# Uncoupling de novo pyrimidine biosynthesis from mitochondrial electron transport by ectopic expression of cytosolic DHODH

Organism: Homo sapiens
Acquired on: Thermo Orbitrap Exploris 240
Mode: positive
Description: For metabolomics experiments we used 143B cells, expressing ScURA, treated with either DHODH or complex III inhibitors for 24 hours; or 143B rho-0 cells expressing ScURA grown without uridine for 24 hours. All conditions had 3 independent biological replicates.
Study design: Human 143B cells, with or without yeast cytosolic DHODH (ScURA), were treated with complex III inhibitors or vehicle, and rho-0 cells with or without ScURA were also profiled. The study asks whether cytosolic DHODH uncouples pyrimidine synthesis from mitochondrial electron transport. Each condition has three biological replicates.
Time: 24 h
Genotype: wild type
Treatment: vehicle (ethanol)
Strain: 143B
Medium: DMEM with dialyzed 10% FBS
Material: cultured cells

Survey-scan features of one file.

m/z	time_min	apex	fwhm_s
643.839	14.51	3.2e6	20
234.910	14.51	1.6e6	18
530.829	14.53	1.4e7	22
252.928	14.53	1.1e7	27
636.793	14.53	9.0e6	22
658.775	14.53	8.3e6	21
380.901	14.53	6.1e6	27
853.795	14.53	4.0e6	19
758.822	14.53	3.5e6	20
707.812	14.53	3.4e6	19
634.821	14.53	3.1e6	19
782.776	14.53	3.1e6	21
791.794	14.53	2.8e6	19
276.915	14.53	2.4e6	26
541.820	14.53	2.3e6	18
236.922	14.53	2.2e6	27
128.950	14.53	2.0e6	16
539.847	14.53	1.9e6	19
895.786	14.53	1.5e6	19
448.851	14.53	1.5e6	23
571.851	14.53	1.4e6	23
826.740	14.53	1.4e6	18
420.867	14.54	4.8e6	23
398.885	14.54	4.8e6	24
760.794	14.54	3.9e6	20
764.740	14.54	3.0e6	20
698.768	14.54	2.9e6	20
864.786	14.54	2.6e6	19
687.803	14.54	2.3e6	16
603.820	14.54	2.1e6	19
605.793	14.54	1.9e6	20
645.812	14.54	1.9e6	16
729.794	14.54	1.9e6	18
742.758	14.54	1.8e6	22
625.789	14.54	1.8e6	16
561.829	14.54	1.7e6	20
771.785	14.54	1.6e6	17
553.814	14.54	1.6e6	22
234.911	14.54	1.4e6	15
813.777	14.54	1.4e6	17
614.811	14.56	1.1e7	21
676.812	14.56	1.1e7	22
822.795	14.56	6.1e6	20
727.821	14.56	5.4e6	19
685.830	14.56	5.0e6	20
612.839	14.56	4.0e6	18
581.839	14.56	3.7e6	19
665.821	14.56	3.7e6	20
749.803	14.56	3.5e6	17
674.839	14.56	3.3e6	19
354.896	14.56	3.0e6	24
656.803	14.56	2.3e6	16
802.786	14.56	1.9e6	18
711.758	14.56	1.6e6	18
667.794	14.56	1.6e6	20
519.838	14.56	1.5e6	17
678.770	14.56	1.4e6	17
770.314	14.56	1.3e6	17
128.954	14.57	1.9e8	11
274.910	14.57	1.6e8	27
402.883	14.57	2.8e7	26
570.848	14.57	1.7e7	23
548.866	14.57	1.0e7	24
296.918	14.57	7.3e6	28
694.848	14.57	3.8e6	24
610.866	14.57	3.3e6	25
778.831	14.57	2.4e6	23
342.887	14.57	1.9e6	24
655.833	14.57	1.3e6	22
740.785	14.57	1.3e6	19
705.839	14.57	1.3e6	19
632.848	14.59	1.2e7	23
738.812	14.59	8.6e6	21
341.886	14.59	3.5e6	26
234.926	14.59	1.3e6	25
128.957	14.60	1.7e6	11
128.951	14.60	1.5e6	9
381.878	14.62	2.1e6	24
184.920	14.62	2.1e6	4
144.927	14.68	2.3e7	4
568.785	14.68	3.7e6	7
816.787	14.68	1.3e6	7
440.839	14.70	4.3e6	8
502.813	14.70	3.9e6	7
524.821	14.70	2.8e6	7
480.857	14.70	2.2e6	9
670.804	14.70	2.2e6	7
608.803	14.70	2.0e6	8
546.803	14.70	2.0e6	7
146.926	14.70	1.9e6	5
630.786	14.70	1.8e6	7
692.786	14.70	1.8e6	7
608.778	14.70	1.4e6	7
356.856	14.71	1.7e7	8
396.849	14.71	1.1e7	8
462.821	14.71	6.9e6	7
418.857	14.71	4.4e6	8
502.839	14.71	3.2e6	8
586.822	14.71	2.5e6	7
648.822	14.71	2.1e6	7
564.840	14.71	1.9e6	8
732.805	14.71	1.6e6	7
250.892	14.73	3.4e7	9
290.884	14.73	2.9e7	9
160.901	14.73	1.5e7	4
334.874	14.73	6.6e6	9
224.913	14.73	2.9e6	9
268.902	14.73	2.9e6	9
542.858	14.73	2.2e6	8
518.787	14.73	1.7e6	7
584.759	14.73	1.6e6	7
312.892	14.73	1.4e6	11
330.877	14.73	1.3e6	7
184.920	14.74	1.7e7	11
412.823	14.74	4.7e6	8
478.795	14.74	3.8e6	7
144.928	14.76	3.7e7	11
372.830	14.76	6.7e6	9
350.848	14.76	3.4e6	10
434.831	14.76	2.0e6	9
456.813	14.76	2.0e6	7
494.769	14.76	1.7e6	10
518.813	14.76	1.5e6	8
558.832	14.76	1.3e6	8
496.831	14.76	1.3e6	8
306.858	14.77	1.2e7	10
78.956	14.77	1.0e7	8
266.866	14.79	1.5e7	10
388.804	14.79	2.7e6	9
428.797	14.79	2.0e6	9
160.901	14.81	2.5e7	7
200.894	14.81	7.1e6	12
322.832	14.81	4.4e6	10
366.822	14.81	1.5e6	10
282.840	14.82	5.6e6	9
94.930	14.82	4.6e6	10
216.868	14.82	1.8e6	10
176.875	14.84	4.6e6	7
144.927	14.90	1.8e7	4
74.096	14.93	3.2e6	13
146.165	14.93	3.0e6	4
176.971	14.93	1.3e6	10
128.954	14.95	1.7e7	24
234.918	14.95	4.6e6	5
168.946	14.95	4.2e6	5
74.097	14.98	3.4e6	4
100.076	14.98	2.6e6	27
184.920	14.99	3.4e6	9
62.982	15.01	4.0e6	7
146.165	15.01	2.8e6	19
74.096	15.04	3.6e6	5
234.918	15.09	5.0e6	11
168.946	15.09	3.2e6	19
176.971	15.16	2.1e6	14
220.935	15.16	1.5e6	11
198.953	15.21	1.6e6	24
74.096	15.23	3.6e6	15
220.935	15.29	1.4e6	9
128.954	15.30	7.3e6	8
146.165	15.30	2.8e6	20
62.982	15.30	2.4e6	11
74.096	15.32	3.6e6	14
100.076	15.32	2.7e6	8
198.953	15.32	1.6e6	27
176.971	15.38	2.9e6	13
100.076	15.49	2.8e6	14
128.954	15.51	2.8e6	9
176.971	15.52	3.5e6	8
74.096	15.62	3.8e6	13
100.076	15.65	2.8e6	8
220.935	15.65	1.3e6	16
171.113	15.65	1.3e6	11
176.971	15.70	4.1e6	10
171.113	15.70	1.3e6	6
198.953	15.73	1.4e6	6
212.095	15.74	4.8e6	49
100.076	15.74	2.7e6	6
220.935	15.74	1.5e6	6
198.953	15.81	1.6e6	4
220.935	15.84	1.7e6	6
198.953	15.87	1.8e6	6
242.917	15.87	1.4e6	57
146.165	15.89	2.3e6	8
171.113	15.89	1.3e6	8
176.971	15.90	5.2e6	12
220.935	15.90	1.9e6	4
74.096	15.96	3.8e6	14
198.953	15.96	1.9e6	4
176.971	15.98	5.8e6	7
171.113	16.00	1.4e6	8
146.165	16.03	2.0e6	7
220.935	16.04	2.0e6	12
198.953	16.07	2.2e6	7
176.971	16.09	6.1e6	5
171.113	16.10	1.4e6	5
74.096	16.14	4.0e6	20
171.113	16.25	1.5e6	6
198.953	16.26	2.5e6	67
176.971	16.29	6.7e6	11
100.076	16.29	2.9e6	16
